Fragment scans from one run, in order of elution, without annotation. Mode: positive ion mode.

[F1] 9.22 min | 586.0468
265.252 : 4.4%
267.945 : 4.3%
393.971 : 12.9%
413.977 : 7.7%
455.985 : 4.7%
475.993 : 13.0%
558.015 : 100.0%
559.013 : 15.6%
583.390 : 6.4%
583.463 : 5.5%
584.468 : 4.5%
586.047 : 56.6%

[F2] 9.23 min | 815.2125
73.047 : 11.1%
147.067 : 23.6%
149.045 : 12.2%
167.054 : 9.1%
207.032 : 8.6%
221.085 : 45.2%
222.085 : 8.2%
223.079 : 6.0%
225.045 : 11.9%
239.095 : 28.4%
240.093 : 7.4%
241.094 : 6.1%
266.999 : 18.2%
281.051 : 45.3%
282.051 : 17.2%
285.008 : 13.9%
299.062 : 52.8%
341.017 : 20.2%
342.020 : 8.0%
344.976 : 6.4%
355.069 : 100.0%
356.072 : 39.7%
357.067 : 18.6%
359.031 : 13.4%
360.038 : 6.2%
415.035 : 12.4%
416.038 : 7.1%
429.087 : 10.8%

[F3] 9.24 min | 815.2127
73.047 : 8.5%
115.074 : 8.5%
149.043 : 13.4%
175.132 : 7.6%
221.083 : 26.8%
225.042 : 9.4%
239.095 : 17.3%
266.997 : 15.4%
281.051 : 28.3%
283.045 : 5.9%
285.008 : 17.2%
299.061 : 24.4%
300.062 : 13.8%
301.058 : 6.5%
341.016 : 17.8%
342.021 : 5.9%
344.982 : 6.4%
355.070 : 100.0%
356.069 : 32.4%
357.066 : 20.8%
358.068 : 5.8%
359.030 : 21.6%
415.039 : 14.6%
416.035 : 10.7%
417.036 : 8.5%
418.992 : 6.1%
429.087 : 7.8%
815.210 : 11.3%

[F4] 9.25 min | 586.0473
109.101 : 6.0%
206.970 : 3.9%
290.929 : 3.8%
393.969 : 7.1%
413.976 : 4.8%
455.985 : 8.4%
475.988 : 15.8%
494.004 : 3.8%
558.015 : 100.0%
559.016 : 6.5%
560.022 : 5.8%
564.536 : 3.7%
583.416 : 4.8%
583.466 : 5.8%
584.469 : 5.6%
586.046 : 42.3%

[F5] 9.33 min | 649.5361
89.064 : 1.9%
123.041 : 2.4%
139.076 : 2.2%
166.092 : 2.9%
336.201 : 1.8%
370.208 : 2.3%
374.172 : 1.8%
592.526 : 14.7%
593.330 : 2.0%
593.528 : 6.3%
647.364 : 13.7%
649.537 : 100.0%

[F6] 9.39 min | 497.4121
98.985 : 2.4%
125.080 : 2.4%
289.786 : 3.2%
318.792 : 12.6%
336.808 : 2.5%
363.785 : 4.1%
364.789 : 2.4%
408.781 : 3.8%
465.379 : 3.3%
466.389 : 2.8%
497.411 : 100.0%

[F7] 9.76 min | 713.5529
76.024 : 4.1%
97.101 : 3.5%
114.041 : 5.0%
132.047 : 5.2%
161.028 : 5.7%
175.139 : 3.3%
177.034 : 8.4%
217.065 : 3.1%
236.236 : 8.8%
280.264 : 3.6%
312.238 : 72.7%
313.240 : 9.6%
314.236 : 6.6%
340.233 : 30.4%
341.234 : 15.6%
342.245 : 6.1%
383.294 : 28.4%
384.296 : 8.2%
398.272 : 7.1%
415.265 : 100.0%
416.268 : 25.5%
417.260 : 7.5%
710.597 : 3.3%
711.470 : 5.1%
711.715 : 3.0%

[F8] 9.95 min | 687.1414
684.592 : 3.3%
685.327 : 4.5%
685.443 : 22.4%
685.525 : 6.2%
687.141 : 100.0%

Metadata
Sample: blank injection
